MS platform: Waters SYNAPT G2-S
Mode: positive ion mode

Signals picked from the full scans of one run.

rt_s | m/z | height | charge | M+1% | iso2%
271 | 140.002 | 4.2e2 | - | - | -
273 | 194.115 | 2.4e2 | - | - | -
273 | 217.104 | 2.2e2 | - | - | -
274 | 214.955 | 2.4e2 | - | - | -
275 | 111.092 | 3.6e2 | - | - | -
277 | 170.130 | 3.1e2 | - | - | -
277 | 150.114 | 2.8e2 | - | - | -
278 | 128.954 | 2.1e2 | - | - | -
278 | 217.106 | 2.5e2 | - | - | -
279 | 172.945 | 2.2e2 | - | - | -
279 | 149.024 | 2.5e2 | - | - | -
281 | 128.954 | 2.6e2 | - | - | -
281 | 217.103 | 2.8e2 | - | - | -
283 | 217.106 | 2.7e2 | - | - | -
283 | 428.035 | 2.4e2 | - | - | -
283 | 183.114 | 2.2e2 | - | - | -
284 | 128.954 | 3.1e2 | - | - | -
284 | 136.062 | 2.8e2 | - | - | -
284 | 149.023 | 2.7e2 | - | - | -
285 | 158.013 | 2.2e2 | - | - | -
285 | 102.968 | 2.2e2 | - | - | -
286 | 132.102 | 2.4e2 | - | - | -
287 | 214.955 | 3.6e2 | - | - | -
287 | 183.113 | 2.4e2 | - | - | -
288 | 128.954 | 3.5e2 | - | - | -
288 | 217.105 | 2.6e2 | - | - | -
290 | 149.026 | 2.1e2 | - | - | -
291 | 150.113 | 2.4e2 | - | - | -
291 | 124.025 | 4.9e2 | - | - | -
292 | 217.103 | 2.2e2 | - | - | -
294 | 214.954 | 3.1e2 | - | - | -
294 | 82.998 | 3.1e2 | - | - | -
295 | 140.004 | 2.4e2 | - | - | -
295 | 170.129 | 2.2e2 | - | - | -
296 | 111.092 | 2.7e2 | - | - | -
296 | 217.105 | 3.5e2 | - | - | -
296 | 802.136 | 3.0e2 | - | - | -
297 | 228.123 | 2.2e2 | - | - | -
297 | 128.954 | 2.3e2 | - | - | -
298 | 802.130 | 2.3e2 | - | - | -
299 | 140.003 | 4.3e2 | - | - | -
299 | 194.116 | 4.0e2 | - | - | -
300 | 280.093 | 2.8e2 | - | - | -
304 | 338.969 | 2.1e2 | - | - | -
304 | 136.061 | 2.1e2 | - | - | -
306 | 124.025 | 4.1e2 | - | - | -
306 | 214.954 | 2.6e2 | - | - | -
306 | 170.130 | 2.4e2 | - | - | -
308 | 150.114 | 3.7e2 | - | - | -
308 | 149.024 | 2.1e2 | - | - | -
309 | 111.092 | 2.2e2 | - | - | -
310 | 183.113 | 3.6e2 | - | - | -
310 | 82.998 | 2.8e2 | - | - | -
310 | 136.062 | 2.2e2 | - | - | -
312 | 128.954 | 3.1e2 | - | - | -
312 | 111.092 | 4.0e2 | - | - | -
314 | 150.112 | 2.4e2 | - | - | -
314 | 428.035 | 2.2e2 | - | - | -
314 | 82.999 | 3.1e2 | - | - | -
315 | 428.036 | 2.8e2 | - | - | -
315 | 136.063 | 3.0e2 | - | - | -
319 | 768.119 | 2.6e2 | - | - | -
319 | 149.024 | 2.5e2 | - | - | -
320 | 214.954 | 3.0e2 | - | - | -
320 | 428.038 | 3.0e2 | - | - | -
320 | 150.113 | 2.8e2 | - | - | -
320 | 171.150 | 2.7e2 | - | - | -
320 | 82.998 | 2.6e2 | - | - | -
320 | 172.945 | 2.2e2 | - | - | -
321 | 256.969 | 4.2e2 | - | - | -
322 | 136.061 | 2.7e2 | - | - | -
322 | 149.024 | 2.2e2 | - | - | -
323 | 183.113 | 2.8e2 | - | - | -
323 | 836.153 | 2.6e2 | - | - | -
323 | 140.003 | 3.9e2 | - | - | -
323 | 261.130 | 3.4e2 | - | - | -
324 | 418.578 | 4.4e2 | - | - | -
324 | 768.127 | 2.2e2 | - | - | -
325 | 261.134 | 3.9e2 | - | - | -
325 | 836.146 | 3.2e2 | - | - | -
327 | 128.954 | 2.4e2 | - | - | -
327 | 261.129 | 3.7e2 | - | - | -
327 | 198.160 | 2.4e2 | - | - | -
327 | 170.128 | 2.2e2 | - | - | -
328 | 150.113 | 3.0e2 | - | - | -
328 | 214.954 | 2.7e2 | - | - | -
328 | 261.132 | 3.1e2 | - | - | -
329 | 768.125 | 2.1e2 | - | - | -
330 | 171.149 | 2.2e2 | - | - | -
332 | 198.160 | 2.8e2 | - | - | -
332 | 124.025 | 3.8e2 | - | - | -
333 | 150.114 | 3.1e2 | - | - | -
333 | 111.092 | 2.9e2 | - | - | -
333 | 280.098 | 5.0e2 | - | - | -
336 | 280.095 | 3.6e2 | - | - | -
336 | 901.096 | 2.6e2 | - | - | -
338 | 468.525 | 2.6e2 | - | - | -
339 | 431.569 | 4.6e2 | - | - | -
339 | 442.067 | 3.9e2 | - | - | -
339 | 450.018 | 3.8e2 | - | - | -
340 | 510.009 | 4.4e2 | - | - | -
340 | 547.052 | 2.8e2 | - | - | -
342 | 357.147 | 3.3e2 | - | - | -
342 | 346.047 | 2.1e2 | - | - | -
342 | 468.520 | 3.8e2 | - | - | -
342 | 432.008 | 3.2e2 | - | - | -
342 | 605.130 | 3.1e2 | - | - | -
342 | 870.121 | 3.0e2 | - | - | -
342 | 839.634 | 2.9e2 | - | - | -
342 | 891.095 | 2.9e2 | - | - | -
342 | 489.991 | 2.8e2 | - | - | -
342 | 241.100 | 2.6e2 | - | - | -
342 | 594.064 | 2.2e2 | - | - | -
342 | 858.635 | 4.9e2 | 2 | 75 | -
342 | 849.651 | 4.9e2 | 2 | 71 | -
342 | 403.540 | 4.8e2 | - | - | -
342 | 243.116 | 4.7e2 | - | - | -
342 | 703.102 | 4.6e2 | - | - | -
342 | 386.565 | 4.3e2 | - | - | -
342 | 880.617 | 4.2e2 | - | - | -
342 | 900.090 | 3.3e2 | - | - | -
342 | 313.155 | 2.7e2 | - | - | -
342 | 888.105 | 2.5e2 | - | - | -
342 | 633.067 | 2.5e2 | - | - | -
342 | 323.083 | 2.5e2 | - | - | -
342 | 725.084 | 2.5e2 | - | - | -
342 | 458.033 | 2.3e2 | - | - | -
342 | 842.184 | 2.2e2 | - | - | -
342 | 359.106 | 4.9e2 | - | - | -
342 | 312.048 | 2.9e2 | - | - | -
342 | 440.555 | 2.9e2 | - | - | -
343 | 860.646 | 4.2e2 | - | - | -
343 | 741.056 | 3.3e2 | - | - | -
343 | 440.060 | 2.7e2 | - | - | -
343 | 99.056 | 2.5e2 | - | - | -
343 | 593.061 | 4.8e2 | - | - | -
343 | 251.083 | 4.3e2 | - | - | -
343 | 498.078 | 2.5e2 | - | - | -
343 | 643.077 | 2.5e2 | - | - | -
345 | 871.127 | 4.2e2 | 1 | 32 | -
345 | 887.095 | 4.2e2 | - | - | -
345 | 860.635 | 2.6e2 | - | - | -
345 | 283.174 | 2.3e2 | - | - | -
347 | 904.108 | 2.2e2 | - | - | -
347 | 339.229 | 2.1e2 | - | - | -
350 | 452.555 | 4.2e2 | - | - | -
350 | 154.123 | 3.1e2 | - | - | -
350 | 884.107 | 3.0e2 | - | - | -
350 | 857.647 | 3.6e2 | - | - | -
350 | 878.107 | 2.3e2 | - | - | -
350 | 403.536 | 2.3e2 | - | - | -
350 | 880.107 | 3.4e2 | - | - | -
351 | 887.601 | 2.9e2 | - | - | -
351 | 460.535 | 2.3e2 | - | - | -
351 | 251.082 | 4.5e2 | - | - | -
351 | 452.559 | 4.7e2 | - | - | -
351 | 333.167 | 3.1e2 | - | - | -
351 | 909.079 | 2.9e2 | 2 | 78 | -
351 | 365.109 | 2.7e2 | - | - | -
351 | 876.608 | 5.0e2 | - | - | -
351 | 887.108 | 4.4e2 | - | - | -
351 | 251.086 | 3.2e2 | - | - | -
351 | 904.118 | 2.9e2 | - | - | -
351 | 633.070 | 2.1e2 | - | - | -
351 | 901.105 | 2.7e2 | - | - | -
352 | 262.132 | 4.0e2 | - | - | -
352 | 931.069 | 3.8e2 | - | - | -
352 | 890.606 | 3.5e2 | 2 | 100 | -
352 | 170.130 | 2.5e2 | - | - | -
352 | 547.060 | 2.4e2 | - | - | -
352 | 880.128 | 2.7e2 | - | - | -
352 | 365.104 | 4.3e2 | - | - | -
352 | 862.159 | 2.6e2 | - | - | -
352 | 883.132 | 3.1e2 | - | - | -
352 | 421.588 | 4.0e2 | - | - | -
352 | 882.139 | 3.3e2 | - | - | -
352 | 891.104 | 2.4e2 | - | - | -
352 | 160.062 | 2.4e2 | - | - | -
352 | 283.177 | 2.3e2 | - | - | -
352 | 898.594 | 2.2e2 | - | - | -
353 | 868.618 | 3.4e2 | - | - | -
353 | 691.087 | 2.7e2 | - | - | -
353 | 468.523 | 4.9e2 | - | - | -
353 | 460.541 | 4.3e2 | - | - | -
353 | 869.134 | 3.5e2 | - | - | -
353 | 529.980 | 2.9e2 | - | - | -
353 | 183.113 | 2.1e2 | - | - | -
353 | 770.132 | 4.3e2 | - | - | -
353 | 442.066 | 4.2e2 | - | - | -
353 | 431.574 | 4.0e2 | - | - | -
353 | 508.997 | 3.5e2 | - | - | -
353 | 154.123 | 2.7e2 | - | - | -
353 | 262.127 | 3.1e2 | - | - | -
353 | 920.060 | 2.6e2 | - | - | -
354 | 405.569 | 3.1e2 | - | - | -
354 | 471.073 | 4.0e2 | - | - | -
354 | 882.112 | 3.5e2 | - | - | -
355 | 341.091 | 4.7e2 | - | - | -
355 | 440.591 | 3.8e2 | - | - | -
358 | 256.965 | 4.6e2 | - | - | -
358 | 171.150 | 3.2e2 | - | - | -
358 | 836.161 | 2.4e2 | - | - | -
359 | 256.966 | 3.4e2 | - | - | -
359 | 430.577 | 3.1e2 | 2 | 53 | -
359 | 429.045 | 2.8e2 | - | - | -
359 | 210.111 | 2.3e2 | - | - | -
360 | 509.004 | 2.6e2 | - | - | -
360 | 385.565 | 3.4e2 | - | - | -
360 | 920.077 | 2.4e2 | - | - | -
361 | 150.112 | 2.9e2 | - | - | -
361 | 433.123 | 2.7e2 | - | - | -
361 | 507.996 | 4.8e2 | - | - | -
361 | 383.556 | 4.2e2 | - | - | -
362 | 170.128 | 3.1e2 | - | - | -
362 | 839.154 | 3.7e2 | - | - | -
362 | 836.162 | 2.2e2 | - | - | -
362 | 837.148 | 2.9e2 | - | - | -
362 | 150.114 | 2.7e2 | - | - | -
362 | 280.094 | 3.4e2 | - | - | -
363 | 836.143 | 4.8e2 | - | - | -
363 | 383.552 | 2.7e2 | 2 | 65 | -
363 | 592.056 | 2.4e2 | - | - | -
363 | 836.151 | 4.9e2 | - | - | -
363 | 766.108 | 2.4e2 | - | - | -
363 | 71.050 | 2.5e2 | - | - | -
363 | 154.123 | 2.3e2 | - | - | -
363 | 418.577 | 3.5e2 | - | - | -
363 | 860.138 | 3.0e2 | - | - | -
364 | 214.955 | 3.2e2 | - | - | -
364 | 171.150 | 2.2e2 | - | - | -
364 | 769.121 | 4.0e2 | - | - | -
364 | 411.134 | 2.6e2 | - | - | -
364 | 341.092 | 4.1e2 | - | - | -
364 | 457.533 | 3.8e2 | - | - | -
364 | 433.114 | 3.0e2 | - | - | -
365 | 440.590 | 2.8e2 | - | - | -
365 | 430.572 | 3.3e2 | - | - | -
366 | 383.554 | 2.1e2 | - | - | -
366 | 420.584 | 4.5e2 | 2 | 63 | -
366 | 836.142 | 3.7e2 | - | - | -
366 | 769.133 | 2.3e2 | - | - | -
366 | 256.964 | 4.1e2 | - | - | -
366 | 111.093 | 3.0e2 | - | - | -
366 | 876.106 | 2.2e2 | - | - | -
367 | 261.131 | 2.8e2 | - | - | -
367 | 183.112 | 3.4e2 | - | - | -
367 | 171.149 | 2.6e2 | - | - | -
367 | 349.180 | 2.2e2 | - | - | -
367 | 256.966 | 4.3e2 | - | - | -
367 | 433.118 | 3.1e2 | - | - | -
368 | 327.201 | 4.9e2 | - | - | -
368 | 183.114 | 2.3e2 | - | - | -
368 | 468.523 | 2.3e2 | - | - | -
368 | 836.151 | 3.8e2 | - | - | -
368 | 128.954 | 3.4e2 | - | - | -
368 | 210.112 | 3.5e2 | - | - | -
368 | 840.165 | 2.5e2 | - | - | -
368 | 170.130 | 2.4e2 | - | - | -
368 | 420.584 | 4.7e2 | - | - | -
368 | 429.040 | 2.7e2 | - | - | -
369 | 850.162 | 2.3e2 | - | - | -
369 | 150.113 | 3.5e2 | - | - | -
369 | 385.568 | 3.4e2 | - | - | -
372 | 430.579 | 3.9e2 | - | - | -
372 | 158.015 | 2.6e2 | - | - | -
372 | 229.100 | 4.8e2 | - | - | -
372 | 769.121 | 3.6e2 | - | - | -
373 | 768.132 | 3.5e2 | - | - | -
373 | 439.061 | 2.7e2 | - | - | -
373 | 341.093 | 2.4e2 | - | - | -
373 | 82.998 | 3.3e2 | - | - | -
373 | 136.062 | 4.3e2 | - | - | -
373 | 452.591 | 3.1e2 | - | - | -
373 | 433.117 | 2.2e2 | - | - | -
374 | 860.142 | 3.0e2 | 1 | 30 | -
374 | 327.201 | 2.8e2 | - | - | -
374 | 449.548 | 3.6e2 | - | - | -
375 | 420.586 | 4.8e2 | - | - | -
375 | 136.063 | 4.1e2 | - | - | -
375 | 438.555 | 3.6e2 | - | - | -
375 | 331.173 | 2.4e2 | - | - | -
375 | 261.128 | 3.3e2 | - | - | -
375 | 312.229 | 4.5e2 | - | - | -
376 | 111.092 | 2.7e2 | - | - | -
376 | 354.237 | 2.4e2 | - | - | -
376 | 385.059 | 3.0e2 | - | - | -
376 | 420.587 | 2.2e2 | - | - | -
376 | 312.225 | 3.1e2 | - | - | -
377 | 128.954 | 2.9e2 | - | - | -
377 | 256.964 | 4.9e2 | - | - | -
377 | 449.551 | 2.7e2 | - | - | -
377 | 354.241 | 2.6e2 | - | - | -
378 | 271.203 | 2.4e2 | - | - | -
378 | 149.023 | 2.5e2 | - | - | -
379 | 438.561 | 2.6e2 | - | - | -
379 | 836.146 | 2.2e2 | - | - | -
379 | 354.237 | 2.7e2 | - | - | -
380 | 261.126 | 2.3e2 | - | - | -
380 | 214.954 | 2.2e2 | - | - | -
380 | 768.110 | 2.2e2 | - | - | -
380 | 385.068 | 3.1e2 | - | - | -
380 | 839.168 | 2.6e2 | - | - | -
381 | 438.563 | 3.1e2 | - | - | -
381 | 170.130 | 2.6e2 | - | - | -
381 | 194.115 | 2.5e2 | - | - | -
382 | 768.117 | 5.0e2 | 1 | 39 | -
382 | 159.059 | 2.1e2 | - | - | -
384 | 158.012 | 2.1e2 | - | - | -
385 | 371.226 | 4.8e2 | - | - | -
385 | 128.954 | 2.4e2 | - | - | -
385 | 388.253 | 4.0e2 | - | - | -
385 | 327.203 | 2.2e2 | - | - | -
386 | 371.229 | 4.8e2 | - | - | -
386 | 428.030 | 3.1e2 | - | - | -
386 | 195.120 | 2.2e2 | - | - | -
386 | 420.086 | 4.9e2 | - | - | -
387 | 214.954 | 4.1e2 | - | - | -
387 | 170.129 | 2.7e2 | - | - | -
387 | 183.113 | 2.7e2 | - | - | -
388 | 768.125 | 4.2e2 | - | - | -
389 | 838.156 | 3.7e2 | - | - | -
389 | 275.048 | 4.4e2 | - | - | -
389 | 388.258 | 2.1e2 | - | - | -
390 | 420.092 | 2.4e2 | 2 | 35 | -
390 | 838.169 | 2.3e2 | 1 | 59 | -
390 | 688.160 | 2.4e2 | - | - | -
391 | 214.955 | 2.8e2 | - | - | -
391 | 124.026 | 4.0e2 | - | - | -
391 | 312.229 | 3.0e2 | - | - | -
391 | 124.024 | 3.8e2 | - | - | -
391 | 229.098 | 2.3e2 | - | - | -
392 | 768.122 | 4.9e2 | - | - | -
392 | 82.998 | 2.9e2 | - | - | -
392 | 348.071 | 2.9e2 | - | - | -
392 | 838.167 | 2.4e2 | - | - | -
392 | 379.603 | 4.6e2 | - | - | -
392 | 150.113 | 3.5e2 | - | - | -
393 | 759.197 | 2.3e2 | - | - | -
393 | 344.581 | 4.8e2 | - | - | -
393 | 183.113 | 3.2e2 | - | - | -
393 | 136.062 | 3.8e2 | - | - | -
394 | 688.155 | 2.4e2 | - | - | -
394 | 280.094 | 3.6e2 | - | - | -
394 | 111.092 | 2.4e2 | - | - | -
394 | 187.144 | 2.2e2 | - | - | -
400 | 82.998 | 3.3e2 | - | - | -
400 | 128.953 | 3.0e2 | - | - | -
400 | 170.129 | 2.3e2 | - | - | -
401 | 419.585 | 3.8e2 | - | - | -
401 | 428.035 | 3.2e2 | - | - | -
402 | 111.092 | 4.0e2 | - | - | -
402 | 170.131 | 2.7e2 | - | - | -
402 | 275.045 | 4.1e2 | - | - | -
402 | 415.249 | 2.6e2 | - | - | -
402 | 768.123 | 2.4e2 | - | - | -
402 | 437.235 | 2.2e2 | - | - | -
404 | 371.229 | 2.7e2 | - | - | -
405 | 111.092 | 3.4e2 | - | - | -
405 | 150.112 | 2.4e2 | - | - | -
405 | 124.024 | 4.1e2 | - | - | -
406 | 371.228 | 3.3e2 | - | - | -
407 | 419.585 | 2.5e2 | - | - | -
408 | 768.119 | 2.1e2 | - | - | -
409 | 82.998 | 2.6e2 | - | - | -
410 | 157.975 | 2.3e2 | - | - | -
411 | 275.047 | 3.2e2 | - | - | -
413 | 150.113 | 3.0e2 | - | - | -
414 | 99.979 | 2.1e2 | - | - | -
415 | 170.129 | 2.8e2 | - | - | -
416 | 124.025 | 4.4e2 | - | - | -
416 | 150.113 | 2.2e2 | - | - | -
416 | 171.149 | 2.4e2 | - | - | -
417 | 428.038 | 3.1e2 | - | - | -
418 | 111.092 | 3.0e2 | - | - | -
418 | 384.565 | 2.8e2 | - | - | -
419 | 432.280 | 2.9e2 | - | - | -
420 | 451.126 | 3.3e2 | - | - | -
420 | 82.998 | 3.1e2 | - | - | -
420 | 172.943 | 2.6e2 | - | - | -
423 | 157.975 | 2.7e2 | - | - | -
423 | 768.123 | 2.3e2 | - | - | -
423 | 384.564 | 2.2e2 | - | - | -
426 | 183.114 | 3.0e2 | - | - | -
426 | 768.119 | 2.6e2 | - | - | -
427 | 139.125 | 2.4e2 | - | - | -
427 | 111.092 | 2.6e2 | - | - | -
428 | 476.312 | 2.2e2 | - | - | -
429 | 124.025 | 4.8e2 | - | - | -
429 | 182.190 | 2.5e2 | - | - | -
429 | 428.036 | 2.5e2 | - | - | -
431 | 429.149 | 3.7e2 | - | - | -
431 | 214.955 | 2.2e2 | - | - | -
432 | 128.954 | 3.0e2 | - | - | -
432 | 520.338 | 2.6e2 | - | - | -
433 | 111.093 | 3.9e2 | - | - | -
433 | 384.563 | 3.2e2 | - | - | -
433 | 140.004 | 2.6e2 | - | - | -
436 | 82.998 | 3.5e2 | - | - | -
436 | 384.563 | 2.6e2 | - | - | -
436 | 150.112 | 3.3e2 | - | - | -
